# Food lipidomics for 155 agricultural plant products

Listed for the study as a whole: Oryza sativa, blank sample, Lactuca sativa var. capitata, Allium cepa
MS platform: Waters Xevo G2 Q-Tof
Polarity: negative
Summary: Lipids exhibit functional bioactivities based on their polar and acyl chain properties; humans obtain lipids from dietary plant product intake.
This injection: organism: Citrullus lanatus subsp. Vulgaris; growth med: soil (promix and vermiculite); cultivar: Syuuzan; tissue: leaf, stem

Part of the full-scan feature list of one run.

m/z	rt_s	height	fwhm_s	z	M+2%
123.0544	137	2.0e2	3	-	-
322.7186	137	2.4e2	3	-	-
255.8205	137	5.6e2	2	-	-
261.8979	137	4.1e2	4	-	-
187.8584	137	4.0e2	2	-	-
660.4246	137	3.0e2	3	-	-
144.8826	138	3.3e2	3	-	-
243.8997	139	2.1e2	3	-	-
297.8711	139	3.9e2	2	-	-
691.4176	139	2.1e2	2	-	-
199.8063	140	7.0e2	2	-	-
320.7157	140	3.5e2	4	-	-
160.8401	140	3.3e2	2	-	-
670.4629	140	2.6e2	2	-	-
255.8237	140	5.6e2	1	-	-
162.8374	140	2.2e2	2	-	-
243.9033	140	5.5e2	2	-	-
611.3732	141	3.0e2	2	-	-
744.4143	141	2.2e2	2	-	-
695.4795	141	3.5e2	2	-	-
868.4197	141	2.6e2	2	-	-
867.4216	141	2.2e2	3	-	-
755.4446	141	3.9e2	5	-	-
142.8810	142	4.1e2	2	-	-
263.8875	142	3.4e2	3	-	-
745.4179	142	3.0e2	3	1	-
676.4207	142	2.6e2	1	-	-
107.0288	142	2.0e2	2	-	-
261.8927	142	3.0e2	1	-	-
1013.5463	142	2.8e2	4	-	-
319.7687	143	2.4e2	2	-	-
297.8689	143	2.3e2	3	-	-
1030.5725	143	1.9e2	4	-	-
671.4604	143	3.9e2	3	-	-
299.2017	143	2.0e2	2	-	-
257.8207	143	7.1e2	5	-	-
221.8402	143	6.7e2	5	-	-
707.4274	143	2.6e2	1	-	-
322.7107	143	2.2e2	2	-	-
137.0085	143	2.1e2	2	-	-
754.4375	144	2.8e2	2	-	-
121.0386	144	3.6e2	3	-	-
783.4305	144	2.6e2	2	-	-
766.4415	144	5.9e2	4	-	-
757.4127	144	3.0e2	2	-	-
106.0415	145	3.1e2	1	-	-
225.7998	145	2.9e2	7	-	-
880.4299	145	2.0e2	2	-	-
568.3561	146	2.5e2	2	-	-
162.8376	146	2.4e2	2	-	-
255.8199	146	7.0e2	7	-	-
320.7155	146	3.8e2	4	-	-
322.7132	146	2.9e2	2	-	-
144.8819	147	2.6e2	2	-	-
765.4294	147	3.2e2	1	-	-
261.8910	148	4.0e2	3	-	-
121.0411	148	3.3e2	2	-	-
799.4672	148	2.9e2	2	1	-
221.8435	148	7.7e2	7	-	-
157.9285	148	3.1e2	2	-	-
115.9195	148	2.2e2	3	-	-
662.4113	148	2.2e2	4	-	-
663.4100	148	2.4e2	3	-	-
134.0359	148	2.0e2	4	-	-
142.8766	149	3.8e2	2	-	-
869.4737	149	3.0e2	4	-	-
180.8415	149	6.1e2	5	-	-
847.4961	149	4.7e2	4	1	-
693.4578	149	2.3e2	3	-	-
121.0351	149	1.9e2	2	-	-
671.4706	149	3.6e2	2	-	-
160.8408	149	2.5e2	3	-	-
144.9219	149	3.7e2	2	-	-
297.8688	150	4.5e2	1	-	-
847.4801	150	4.0e2	2	-	-
137.0065	150	2.8e2	1	-	-
864.4861	150	2.4e2	2	-	-
869.5203	151	3.2e2	3	-	-
747.4635	151	2.4e2	3	-	-
697.4772	151	1.9e2	4	-	-
257.8155	151	5.6e2	2	-	-
144.8736	151	2.3e2	2	-	-
148.0478	151	2.0e2	1	-	-
841.4862	151	5.8e2	2	1	-
322.7059	151	5.5e2	2	-	-
106.0416	151	3.0e2	2	-	-
746.4668	151	6.1e2	2	-	-
320.7166	151	3.4e2	2	-	-
189.8616	151	2.4e2	2	-	-
805.5115	152	4.2e2	2	-	-
136.0490	152	4.5e2	1	-	-
142.8823	152	3.4e2	4	-	-
144.8817	152	2.7e2	6	-	-
868.4987	152	7.0e2	4	1	-
691.4278	152	3.0e2	2	-	-
134.0362	153	6.2e2	2	-	-
255.8227	153	4.8e2	7	-	-
159.9727	153	3.9e2	1	-	-
1155.9896	153	3.5e2	2	-	-
261.8952	153	2.8e2	1	-	-
760.2540	153	2.5e2	2	-	-
610.3658	153	2.3e2	3	-	-
563.1816	153	2.1e2	2	-	-
646.4245	153	6.0e2	3	-	-
691.4382	153	2.7e2	2	-	-
662.4144	153	2.3e2	2	-	-
1156.3355	154	4.4e2	3	-	-
762.2521	154	4.1e2	3	-	-
670.4544	154	2.9e2	3	-	-
852.5315	154	4.7e2	2	-	-
1156.6692	154	2.5e2	2	-	-
162.8370	154	2.2e2	6	-	-
843.4849	154	2.2e2	2	-	-
821.5000	154	2.2e2	5	-	-
121.0393	154	2.0e2	3	-	-
693.4502	154	4.1e2	5	1	-
116.9271	154	2.2e2	3	-	-
160.8429	154	2.2e2	3	-	-
133.0420	155	2.8e2	2	-	-
634.4092	155	2.4e2	2	-	-
643.4016	155	2.0e2	2	-	-
695.4609	155	3.1e2	5	-	-
101.9337	155	2.6e2	3	-	-
671.4626	155	4.7e2	2	-	-
653.4342	155	4.1e2	2	-	-
851.5230	155	3.9e2	2	-	-
694.4370	155	2.4e2	3	-	-
755.4540	156	3.1e2	2	-	-
136.0534	156	2.2e2	3	-	-
805.5046	156	2.1e2	1	-	-
853.4881	156	6.0e2	2	-	-
637.3837	156	4.6e2	1	-	-
653.4233	156	3.9e2	1	-	-
634.3962	156	3.4e2	2	-	-
762.2370	156	3.3e2	4	-	-
672.4562	156	2.1e2	2	-	-
200.8558	156	2.3e2	2	-	-
884.5018	157	3.7e2	6	-	-
693.4582	157	3.1e2	1	-	-
868.5010	157	7.2e2	4	-	-
199.8055	157	6.6e2	10	-	-
672.4718	157	2.3e2	3	-	-
845.4814	157	1.9e2	2	-	-
805.5190	157	3.5e2	2	-	-
889.5179	157	2.1e2	1	-	-
322.7115	157	1.9e2	1	-	-
127.0508	158	2.6e2	1	-	-
858.4889	158	2.5e2	3	-	-
160.8393	158	2.5e2	2	-	-
257.8199	158	5.5e2	2	-	-
841.4769	158	3.9e2	2	-	-
857.4744	158	3.2e2	3	-	-
142.8831	158	2.7e2	1	-	-
933.5410	158	1.9e2	1	-	-
916.5437	159	5.3e2	3	1	-
670.4463	159	4.0e2	3	-	-
821.5062	159	3.8e2	4	1	-
857.4824	159	3.7e2	2	-	-
320.7150	159	2.8e2	1	-	-
843.4820	159	2.0e2	2	-	-
243.8994	159	2.0e2	3	-	-
859.4752	159	2.4e2	1	-	-
137.0082	159	2.4e2	4	-	-
869.5133	159	3.9e2	2	-	-
828.5043	160	3.9e2	4	-	-
341.0852	160	2.2e2	3	-	-
199.8028	160	5.9e2	3	-	-
101.9307	160	3.9e2	1	-	-
168.9867	160	2.5e2	2	-	-
822.5056	160	2.3e2	2	-	-
261.8927	160	2.0e2	3	-	-
121.0392	161	2.7e2	3	-	-
255.8233	161	5.6e2	5	-	-
852.5195	161	4.1e2	2	-	-
148.0500	161	3.9e2	1	-	-
136.0520	161	2.8e2	2	-	-
841.4852	161	2.8e2	3	-	-
144.8800	161	3.0e2	2	-	-
1004.5439	162	2.6e2	2	-	-
255.8248	162	5.5e2	2	-	-
916.5648	162	3.5e2	4	-	-
107.0270	162	2.5e2	3	-	-
123.0568	162	2.3e2	3	-	-
951.5562	162	3.2e2	2	-	-
324.7131	162	2.4e2	2	-	-
137.0051	163	2.8e2	3	-	-
1066.5341	163	5.7e2	2	-	-
320.7150	163	2.9e2	3	-	-
1053.6042	163	2.4e2	1	-	-
299.2032	163	2.3e2	1	-	-
116.9268	163	2.6e2	2	-	-
970.5616	163	2.5e2	4	-	-
200.8574	163	2.2e2	3	-	-
259.8160	163	2.0e2	2	-	-
199.8043	164	4.2e2	2	-	-
299.8678	164	2.3e2	2	-	-
1065.5402	164	5.6e2	2	-	-
1085.4814	164	2.0e2	2	-	-
1128.5576	164	4.8e2	2	-	-
671.4611	164	4.5e2	7	-	-
951.5601	165	7.5e2	2	-	-
693.4523	165	4.8e2	3	-	-
691.4344	165	4.3e2	3	-	-
950.5663	165	3.5e2	1	-	-
670.4545	165	2.4e2	4	-	-
995.5484	165	3.3e2	2	-	-
1111.5633	165	3.1e2	2	-	-
987.5411	165	6.3e2	3	-	-
693.4445	165	4.7e2	5	-	-
1031.5642	165	4.1e2	2	-	-
1128.5409	165	3.5e2	2	-	-
261.8911	165	3.3e2	1	-	-
144.8799	166	3.2e2	2	-	-
952.5750	166	2.3e2	3	-	-
849.5111	166	3.3e2	2	-	-
286.7531	166	2.5e2	2	-	-
257.8207	166	4.9e2	7	-	-
1049.5302	166	4.1e2	2	-	-
465.3100	167	4.2e2	2	-	-
1013.5791	167	3.3e2	2	-	-
848.5207	167	6.3e2	2	-	-
159.9754	167	3.3e2	4	-	-
931.5822	167	3.3e2	2	-	-
731.4653	167	2.3e2	4	-	-
200.8602	167	1.9e2	1	-	-
670.4574	168	4.5e2	4	-	-
123.0561	168	2.8e2	2	-	-
142.8824	168	2.4e2	7	-	-
610.3784	168	2.2e2	2	-	-
221.8452	168	6.0e2	2	-	-
848.5032	168	5.8e2	2	-	-
773.4489	168	3.5e2	2	-	-
695.4515	168	2.7e2	3	-	-
829.4876	168	6.0e2	1	-	-
121.0386	168	4.9e2	1	-	-
832.4940	169	5.1e2	3	-	-
773.4650	169	3.3e2	3	-	-
757.4584	169	4.4e2	2	-	-
838.5379	169	3.2e2	1	-	-
918.5715	169	7.4e2	3	1	-
827.5108	169	6.8e2	4	-	-
854.5246	169	2.4e2	2	-	-
935.5589	169	2.3e2	2	-	-
160.8403	169	2.1e2	2	-	-
180.8404	170	7.2e2	6	-	-
691.4275	170	3.1e2	2	-	-
261.8971	170	2.1e2	3	-	-
221.8416	170	5.7e2	7	-	-
695.4726	170	3.6e2	5	-	-
857.5400	170	3.9e2	1	-	-
106.0412	170	2.0e2	2	-	-
101.9361	170	2.0e2	1	-	-
107.0253	171	3.2e2	2	-	-
935.5500	171	3.1e2	2	-	-
919.5759	171	4.3e2	2	-	-
121.0368	171	2.3e2	2	-	-
200.8595	171	2.5e2	1	-	-
833.4998	171	1.9e2	2	-	-
953.5569	172	3.9e2	2	-	-
828.5130	172	3.1e2	5	-	-
322.7122	172	2.8e2	3	-	-
199.8062	172	6.0e2	5	-	-
918.5751	172	5.4e2	2	-	-
910.5759	172	3.6e2	3	1	-
930.5648	172	2.3e2	2	-	-
144.8825	173	4.4e2	2	-	-
257.8178	173	4.9e2	3	-	-
928.5717	173	3.8e2	4	-	-
134.0345	173	3.1e2	3	-	-
160.8399	173	3.0e2	2	-	-
830.5294	173	3.0e2	2	-	-
159.9749	173	3.9e2	2	-	-
934.5680	173	2.7e2	3	-	-
962.5765	173	2.4e2	3	-	-
1014.5687	173	2.0e2	5	1	-
998.5547	174	6.4e2	2	-	-
864.5783	174	5.9e2	4	-	-
693.4511	174	4.0e2	7	1	-
928.5985	174	3.8e2	5	1	-
924.5259	174	2.7e2	4	-	-
859.5373	174	6.5e2	3	-	-
865.5946	174	2.8e2	3	-	-
123.0546	174	2.3e2	3	-	-
355.1559	174	2.3e2	3	-	-
299.2006	174	2.3e2	4	-	-
827.5156	175	5.2e2	3	-	-
759.4773	175	2.4e2	3	-	-
384.1574	175	2.1e2	4	-	-
136.0465	176	3.1e2	3	-	-
775.4745	176	2.3e2	2	-	-
162.8375	176	3.2e2	4	-	-
910.5867	176	3.2e2	4	-	-
955.5328	176	2.3e2	5	-	-
107.0257	177	2.0e2	4	-	-
997.5830	177	6.8e2	3	-	-
106.0398	177	2.5e2	6	-	-
848.4986	177	2.5e2	5	-	-
998.5701	177	5.1e2	4	-	-
844.4746	177	6.7e2	4	-	-
904.4756	177	2.5e2	4	-	-
142.8798	177	2.1e2	2	-	-
180.8389	178	6.5e2	11	-	-
923.4408	178	4.7e2	3	-	-
945.5995	178	4.0e2	3	-	-
757.4651	178	3.2e2	7	-	-
834.5094	178	4.7e2	3	-	-
527.2873	178	4.0e2	2	-	-
865.5431	178	3.1e2	4	-	-
124.0492	178	2.1e2	3	-	-
826.4925	179	7.3e2	4	-	-
919.5052	179	3.2e2	3	-	-
144.8846	179	2.8e2	7	-	-
670.4583	179	2.7e2	6	-	-
788.5005	179	7.6e2	5	-	-
966.4889	179	7.5e2	4	1	-
849.5170	179	3.8e2	5	-	-
891.5265	179	2.5e2	3	-	-
513.3057	180	6.0e2	4	1	-
887.4915	180	4.8e2	4	-	-
950.5102	180	4.8e2	4	-	-
904.4941	180	4.6e2	5	-	-
874.5341	180	3.4e2	2	-	-
850.4951	180	3.0e2	4	-	-
823.4774	180	2.8e2	4	-	-
950.4986	180	4.1e2	5	-	-
694.4557	180	2.1e2	3	-	-
847.5075	181	6.1e2	7	-	-
281.2499	181	5.1e2	2	-	-
607.3739	181	7.6e2	4	-	-
608.3876	181	3.9e2	2	-	-
257.8177	181	3.4e2	4	-	-
850.5172	181	2.8e2	2	-	-
134.0369	181	2.2e2	3	-	-
829.5282	181	6.3e2	1	1	-
219.8471	181	5.7e2	2	-	-
944.5794	181	4.7e2	1	-	-
124.0522	181	2.9e2	4	-	-
200.8542	181	2.1e2	2	-	-
838.5215	182	6.5e2	1	-	-
944.6013	182	4.6e2	2	-	-
137.0344	182	2.2e2	1	-	-
859.5429	182	4.6e2	1	-	-
144.9242	182	4.1e2	7	-	-
959.5825	182	4.0e2	2	-	-
895.5421	182	2.0e2	2	-	-
920.5858	182	3.0e2	2	-	-
199.8048	183	6.0e2	2	-	-
976.6087	183	2.9e2	2	-	-
768.4890	183	2.6e2	2	-	-
692.4347	183	2.0e2	1	-	-
787.5069	183	2.0e2	1	-	-
180.8429	183	6.1e2	3	-	-
671.4739	183	4.7e2	3	-	-
866.6041	183	3.8e2	2	-	-
160.8437	183	2.2e2	3	-	-
176.8449	184	6.9e2	5	-	-
176.8425	184	7.7e2	10	-	-
936.5685	184	3.1e2	3	-	-
159.9795	184	2.0e2	1	-	-
144.8822	184	3.0e2	2	-	-
956.5436	184	2.7e2	2	-	-
945.5839	184	6.7e2	3	-	-
991.5716	184	5.1e2	4	-	-
910.5664	184	2.7e2	7	-	-
957.5339	184	2.5e2	4	-	-
121.0409	184	2.0e2	4	-	-
823.4859	185	6.4e2	4	-	-
866.5841	185	5.0e2	2	-	-
820.5396	185	4.8e2	2	-	-
976.5982	185	3.4e2	3	-	-
872.5531	185	3.4e2	4	-	-
320.7177	185	3.1e2	6	-	-
824.5447	186	4.5e2	7	-	-
299.2022	186	2.9e2	4	-	-
115.9211	186	1.9e2	4	-	-
144.9241	186	1.9e2	2	-	-
793.5007	186	3.6e2	4	1	-
992.5024	186	2.7e2	3	-	-
180.8389	187	4.1e2	2	-	-
975.5837	187	3.1e2	3	-	-
671.4668	187	4.2e2	9	-	-
122.0339	187	2.7e2	5	-	-
322.7148	187	2.4e2	5	-	-
811.4613	188	4.0e2	3	-	-
929.5835	188	2.2e2	4	-	-
852.5104	188	7.6e2	5	-	-
1002.6564	188	3.9e2	5	-	-
219.8490	188	2.7e2	2	-	-
110.0355	189	3.5e2	3	-	-
910.5930	189	2.3e2	6	-	-
833.5452	189	2.0e2	4	-	-
691.4436	190	2.6e2	7	-	-
849.5161	190	2.2e2	4	-	-
842.5670	191	4.7e2	7	-	-
199.8068	191	4.5e2	4	-	-
180.8402	192	6.3e2	13	-	-
219.8438	192	2.9e2	5	-	-
106.0417	193	2.3e2	8	-	-
123.0552	193	5.3e2	4	-	-
960.6260	193	2.4e2	4	-	-
